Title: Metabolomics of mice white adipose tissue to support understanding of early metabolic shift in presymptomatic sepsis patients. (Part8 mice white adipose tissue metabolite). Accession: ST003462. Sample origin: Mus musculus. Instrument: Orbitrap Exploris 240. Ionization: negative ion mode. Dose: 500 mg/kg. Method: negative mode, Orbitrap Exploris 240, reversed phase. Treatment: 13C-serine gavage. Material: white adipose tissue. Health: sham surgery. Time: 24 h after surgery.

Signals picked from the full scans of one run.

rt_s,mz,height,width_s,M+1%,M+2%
80,273.910,2.0e5,4,-,-
81,185.022,3.3e5,3,-,-
82,215.905,2.4e6,3,3,62
82,179.928,7.7e5,3,-,-
82,219.899,2.3e5,2,-,-
82,213.909,1.6e5,2,-,-
83,68.996,7.0e5,7,-,-
83,181.925,2.1e5,3,-,-
83,189.957,2.1e5,3,-,-
83,225.934,2.0e5,3,-,-
83,170.833,1.9e5,17,-,-
83,134.865,1.2e6,12,-,-
83,132.868,1.2e6,12,-,-
83,215.160,7.3e5,3,11,-
83,126.881,5.2e5,4,4,67
83,136.863,4.0e5,12,-,-
83,170.871,3.8e5,7,-,-
83,152.120,3.7e5,3,-,-
83,102.949,3.6e5,21,-,-
83,157.872,3.2e5,23,-,-
83,172.868,2.8e5,5,-,-
83,138.907,1.3e5,4,-,-
84,178.978,1.1e6,255,4,16
84,155.874,4.6e5,26,-,-
84,136.910,3.7e5,4,-,-
86,219.863,2.1e5,41,-,-
89,207.837,7.9e5,10,-,-
89,189.870,1.5e5,9,-,-
92,215.868,1.9e6,40,-,-
92,125.873,1.6e6,24,-,-
92,238.875,1.6e5,10,-,-
93,235.926,4.5e6,3,4,2
93,145.931,3.4e6,3,2,1
93,225.897,3.2e6,22,3,33
93,135.902,2.6e6,22,1,29
93,206.973,1.5e6,41,4,2
93,198.936,8.0e5,27,-,-
93,88.040,4.2e5,3,-,-
93,233.931,2.9e5,3,-,-
93,425.081,2.6e5,2,-,-
93,170.941,2.3e5,33,-,-
93,101.941,2.1e5,4,-,-
93,123.902,2.0e5,31,-,-
93,143.935,2.0e5,3,-,-
93,223.902,1.9e5,22,-,-
93,248.904,1.6e5,4,-,-
93,130.062,1.4e5,3,-,-
93,133.907,1.4e5,14,-,-
93,162.893,1.4e5,3,-,-
94,279.908,1.4e5,3,-,-
94,305.013,3.8e5,3,9,-
94,315.884,1.9e5,4,-,-
94,226.996,1.7e5,3,-,-
102,102.949,2.8e5,7,-,-
107,217.866,1.2e6,40,2,-
107,116.928,1.9e5,15,-,-
113,102.949,3.2e5,15,-,-
117,127.870,1.0e6,17,-,-
123,125.873,1.6e6,7,-,-
123,100.934,4.0e5,3,-,-
123,129.936,2.5e5,4,-,-
123,123.902,1.4e5,10,-,-
125,243.968,1.4e5,4,-,-
126,89.024,1.7e6,5,5,1
126,171.947,2.4e5,5,-,-
126,231.968,2.1e5,3,-,-
126,213.889,2.0e5,5,-,-
126,215.886,1.4e5,5,-,-
126,223.918,1.3e5,5,-,-
128,116.928,2.3e5,25,-,-
128,201.957,1.6e5,3,-,-
131,132.868,4.7e5,13,-,-
136,102.949,2.8e5,9,-,-
142,100.934,2.9e5,3,-,-
143,197.902,5.7e5,114,-,-
143,161.850,2.3e5,99,-,-
143,129.936,2.3e5,7,-,-
143,209.834,2.2e5,93,-,-
143,116.928,2.2e5,9,-,-
143,219.863,1.9e5,112,-,-
143,129.867,1.7e5,113,-,-
143,223.902,1.4e5,114,-,-
151,116.928,1.6e5,6,-,-
154,215.868,1.9e6,112,-,-
154,125.873,1.6e6,37,-,-
154,217.866,1.2e6,112,3,-
154,127.870,1.0e6,37,-,-
154,207.837,6.4e5,98,-,-
154,163.847,2.4e5,112,-,-
154,187.874,2.0e5,113,-,-
154,100.934,1.8e5,4,-,-
156,68.996,3.1e5,26,-,-
157,102.949,2.6e5,16,-,-
159,205.840,6.0e5,93,-,-
159,123.902,1.5e5,24,-,-
174,135.902,1.6e6,63,-,-
174,227.894,7.1e5,114,-,-
175,125.873,1.5e6,26,-,-
175,127.870,9.6e5,40,-,-
175,189.871,1.4e5,113,-,-
177,102.949,2.8e5,13,-,-
178,116.928,2.4e5,37,-,-
184,68.996,3.0e5,13,-,-
185,102.949,2.8e5,10,-,-
188,132.868,4.1e5,26,-,-
191,116.929,2.4e5,28,-,-
193,102.949,2.9e5,5,-,-
199,102.949,2.9e5,13,-,-
200,145.931,1.6e6,99,-,-
203,125.873,1.4e6,14,-,-
218,125.873,1.4e6,15,-,-
218,127.870,9.1e5,15,-,-
221,102.949,3.4e5,5,2,-
222,116.928,2.2e5,5,-,-
227,167.021,1.9e5,5,7,-
228,125.873,1.4e6,7,-,-
235,225.897,2.1e6,114,4,2
235,145.931,1.7e6,29,-,-
235,125.873,1.4e6,7,-,-
235,127.870,8.8e5,14,-,-
235,116.928,2.1e5,18,-,-
235,199.899,1.9e5,114,-,-
235,129.936,1.8e5,6,-,-
235,123.902,1.7e5,64,-,-
235,153.913,1.6e5,114,-,-
239,127.870,7.6e5,4,-,-
241,353.060,2.2e5,6,26,-
241,399.065,1.4e5,7,8,-
242,380.224,2.0e6,3,16,3
242,426.230,1.3e6,3,16,3
242,68.996,5.6e5,24,-,-
242,241.083,4.2e5,4,-,-
242,275.044,3.9e5,6,-,-
242,331.078,3.3e5,5,10,-
242,494.218,3.1e5,5,25,-
242,521.382,2.8e5,3,23,-
242,336.235,2.6e5,3,17,-
242,370.196,2.0e5,3,17,30
242,294.088,1.6e5,5,-,-
242,448.212,1.4e5,5,26,-
242,145.931,2.2e6,35,-,-
242,285.073,2.1e6,5,-,-
242,68.996,6.1e5,10,-,-
242,286.081,5.5e5,5,7,6
242,379.218,5.4e5,4,-,-
242,102.949,3.7e5,11,-,-
242,276.052,3.5e5,4,7,31
242,425.224,3.4e5,4,-,-
242,444.011,2.4e5,5,27,7
242,231.054,1.3e5,5,-,-
242,606.944,1.3e5,6,28,-
242,283.077,1.3e5,5,-,-
243,284.066,3.0e5,5,-,-
243,162.839,2.4e5,9,-,-
243,160.842,2.4e5,10,-,-
243,126.881,2.0e5,9,-,-
243,128.878,1.3e5,8,-,-
244,116.928,1.9e5,6,-,-
246,187.874,1.7e5,13,-,-
247,511.793,1.6e5,61,-,-
249,116.928,2.3e5,5,-,-
249,100.934,1.8e5,10,-,-
249,129.936,1.7e5,10,-,-
252,235.926,3.1e6,27,5,2
252,225.897,2.8e6,27,3,33
252,135.902,2.2e6,28,-,-
252,207.931,8.1e5,144,-,-
252,137.899,6.5e5,29,2,-
252,163.941,2.2e5,139,-,-
252,101.941,1.8e5,120,-,-
252,179.936,1.6e5,137,-,-
252,133.907,1.4e5,4,-,-
252,215.868,1.9e6,27,-,-
252,125.873,1.5e6,33,-,-
252,217.866,1.1e6,32,2,18
252,127.870,9.5e5,33,-,-
252,123.902,2.0e5,21,-,-
252,223.902,1.5e5,27,-,-
252,129.867,1.4e5,34,-,-
252,238.875,1.4e5,27,-,-
257,232.930,1.4e5,4,-,-
257,135.031,4.1e5,3,-,-
259,102.949,3.3e5,5,-,-
261,102.949,2.9e5,6,-,-
267,123.902,1.6e5,35,-,-
269,163.847,2.0e5,18,-,-
271,237.934,3.2e5,3,-,-
271,227.905,2.8e5,3,-,-
271,247.962,2.3e5,3,-,-
271,229.902,1.7e5,3,-,-
272,103.040,1.4e5,4,-,-
273,68.996,5.4e5,21,-,-
274,151.026,6.8e5,3,-,-
274,248.925,1.9e5,3,-,-
274,250.922,1.3e5,3,-,-
276,243.062,1.3e6,3,12,-
276,357.055,9.7e5,2,12,-
276,377.956,7.2e5,3,14,30
276,367.927,6.3e5,3,12,62
276,387.985,6.1e5,3,17,-
276,68.996,5.3e5,5,-,-
276,279.039,3.6e5,2,-,-
276,306.058,2.1e5,2,-,-
276,289.068,1.8e5,2,-,-
277,132.868,4.7e5,73,-,-
280,125.873,1.4e6,11,-,-
280,127.870,9.5e5,11,-,-
280,207.837,5.6e5,26,-,-
280,205.840,5.6e5,26,-,-
280,209.834,1.9e5,26,-,-
283,134.865,3.9e5,57,-,-
287,68.996,5.0e5,11,-,-
287,221.842,1.7e5,78,-,-
288,337.044,3.0e5,3,10,-
290,161.850,2.2e5,26,-,-
291,125.873,1.4e6,14,-,-
293,102.949,3.4e5,9,-,-
293,68.996,5.0e5,9,-,-
294,145.931,1.5e6,31,-,-
299,102.949,3.3e5,3,-,-
303,267.074,3.3e6,3,11,2
303,381.066,7.5e5,3,-,-
303,68.996,6.7e5,6,-,-
303,391.938,5.1e5,3,14,62
303,411.996,3.6e5,3,-,-
303,401.967,3.6e5,3,15,32
303,413.003,2.2e5,3,-,-
303,330.069,1.7e5,2,-,-
304,360.071,1.9e5,3,-,-
308,100.934,2.3e5,12,-,-
308,129.867,1.5e5,27,-,-
310,102.949,3.4e5,9,-,-
313,68.996,5.4e5,10,-,-
317,135.902,1.7e6,26,-,-
317,125.873,1.6e6,16,-,-
317,127.870,9.8e5,16,3,-
317,129.936,2.6e5,12,-,-
317,163.847,2.5e5,25,-,-
317,187.873,1.4e5,26,-,-
317,173.926,1.3e5,13,-,-
318,102.949,3.5e5,14,-,-
318,307.856,2.2e5,86,-,-
318,239.903,1.8e5,203,-,-
320,283.069,1.9e5,3,-,-
321,68.996,5.4e5,8,-,-
322,326.830,2.0e5,27,-,-
323,336.859,3.4e5,62,-,-
324,177.957,1.7e5,43,-,-
324,167.928,1.7e5,26,-,-
325,68.996,5.1e5,4,-,-
325,221.947,4.1e5,43,5,-
326,180.900,3.2e5,73,-,-
326,219.845,2.6e5,77,-,-
327,219.863,1.8e5,26,-,-
327,144.923,1.3e5,24,-,-
328,215.869,1.7e6,26,2,65
328,125.873,1.5e6,10,3,61
328,205.840,6.1e5,26,-,-
328,207.837,6.0e5,26,-,-
328,211.918,3.3e5,26,-,-
328,161.850,2.5e5,25,-,-
328,209.834,2.1e5,25,-,-
328,238.875,1.4e5,25,-,-
329,229.874,2.9e5,87,-,-
329,170.833,1.4e5,38,-,-
330,136.910,2.8e5,57,-,-
330,317.044,2.9e6,5,-,-
330,145.931,1.9e6,12,-,-
330,558.161,9.5e5,4,26,-
330,512.156,4.8e5,4,-,-
330,363.050,3.2e5,5,-,-
330,463.982,2.0e5,5,-,-
330,315.049,1.9e5,4,-,-
331,444.168,6.9e6,3,33,6
331,490.174,4.3e6,3,22,-
331,231.932,2.8e6,3,-,-
331,187.942,2.4e6,3,-,-
331,434.140,8.6e5,3,-,-
331,273.055,6.9e5,4,-,-
331,475.983,6.4e5,4,28,-
331,442.173,4.7e5,3,-,-
331,685.285,4.6e5,3,-,-
331,615.304,2.7e5,3,-,-
331,603.107,2.5e5,3,-,-
331,447.177,2.4e5,3,-,-
331,436.135,2.3e5,3,-,-
331,188.941,2.2e5,3,19,-
331,255.045,2.1e5,2,-,-
331,390.150,1.5e5,3,-,-
331,157.931,1.5e5,3,-,-
331,240.109,1.4e5,3,-,-
332,617.297,3.8e6,3,35,7
332,172.122,3.6e6,3,9,-
332,744.421,1.9e6,2,-,-
332,318.052,1.5e6,4,12,5
332,308.024,1.3e6,4,12,33
332,571.292,1.2e6,3,38,-
332,461.220,1.0e6,3,21,-
332,435.147,9.2e5,3,-,-
332,297.995,8.9e5,4,10,59
332,607.269,6.8e5,3,-,-
332,616.291,6.3e5,3,-,-
332,489.167,5.9e5,3,-,-
332,359.055,5.0e5,3,23,7
332,513.163,3.5e5,3,30,-
332,326.060,3.2e5,3,12,-
332,437.144,3.2e5,3,25,-
332,232.931,2.7e5,4,12,-
332,609.266,2.2e5,3,-,-
332,154.089,2.0e5,3,-,-
332,570.285,1.9e5,3,-,-
332,171.116,1.8e5,3,-,-
332,460.214,1.6e5,3,-,-
332,845.353,1.3e5,3,-,-
332,68.996,1.5e6,6,-,-
332,443.162,1.1e6,3,-,-
332,376.011,2.4e5,4,-,-
332,321.001,2.3e5,4,-,-
332,263.026,2.3e5,4,-,-
332,386.040,1.9e5,5,-,-
332,331.030,1.6e5,4,-,-
333,307.016,6.0e5,5,-,-
333,385.032,2.1e5,3,-,-
333,296.987,2.0e5,5,-,-
333,309.013,2.0e5,5,-,-
333,316.038,1.7e5,3,-,-
333,298.984,1.4e5,5,-,-
334,160.842,6.1e5,12,4,99
334,126.881,4.2e5,8,-,-
334,170.871,3.8e5,103,-,-
334,128.878,2.5e5,18,-,-
334,164.836,2.2e5,11,-,-
334,256.955,1.4e5,17,-,-
334,170.833,1.7e5,81,-,-
336,229.874,2.9e5,88,-,-
337,207.931,2.9e5,37,-,-
344,125.873,1.4e6,12,-,-
346,197.902,2.5e5,38,-,-
348,218.103,5.8e5,4,9,-
348,306.992,2.7e5,3,-,-
348,271.015,1.6e5,3,-,-
348,102.949,3.8e5,9,-,-
352,225.897,1.7e6,101,-,-
352,135.902,1.6e6,101,-,-
352,125.873,1.5e6,32,-,-
352,127.870,9.2e5,93,3,-
352,227.894,5.9e5,101,-,-
352,137.899,4.9e5,102,-,-
352,100.934,3.6e5,9,-,-
352,129.936,2.3e5,4,-,-
353,205.840,5.5e5,78,-,-
353,219.863,1.7e5,85,-,-
360,123.902,1.7e5,102,-,-
361,68.996,7.1e5,18,-,-
361,221.842,1.9e5,75,-,-
366,239.903,1.9e5,95,-,-
368,215.868,1.5e6,85,-,-
368,217.866,1.0e6,86,-,-
368,207.837,5.7e5,78,-,-
368,163.847,2.2e5,75,-,-
368,161.850,2.1e5,75,-,-
368,209.834,1.8e5,79,-,-
370,172.868,2.5e5,94,-,-
370,197.890,1.6e5,83,-,-
371,187.861,2.1e5,73,-,-
371,68.996,7.7e5,10,-,-
371,189.858,1.4e5,72,-,-
373,219.845,2.8e5,78,-,-
373,68.996,8.3e5,6,-,-
385,125.873,1.4e6,10,-,-
386,100.934,4.3e5,14,-,-
386,148.879,1.9e5,96,-,-
386,129.867,1.5e5,81,-,-
388,125.873,1.4e6,12,-,-
390,68.996,8.6e5,14,-,-
392,230.997,1.9e6,3,8,4
392,317.924,1.6e5,2,-,-
396,238.875,1.9e5,99,-,-
396,157.899,1.4e5,79,-,-
398,201.889,2.6e5,78,-,-
400,155.874,3.1e5,102,-,-
400,157.872,2.1e5,102,-,-
401,68.996,9.3e5,13,-,-
401,153.900,1.5e5,82,-,-
402,180.900,5.1e5,194,-,-
402,126.881,3.3e5,75,-,-
403,183.848,2.9e5,40,-,-
403,185.845,2.0e5,40,-,-
404,233.861,1.4e5,59,-,-
406,125.873,1.4e6,25,-,-
406,100.934,6.1e5,3,-,-
406,129.936,4.0e5,11,-,-
406,167.928,3.3e5,94,-,-
406,224.895,2.2e5,61,-,-
406,203.886,1.6e5,74,-,-
410,128.878,2.0e5,28,-,-
410,186.114,4.1e5,3,13,-
410,136.910,3.7e5,175,-,-
410,243.890,2.0e5,60,-,-
410,182.897,1.7e5,194,-,-
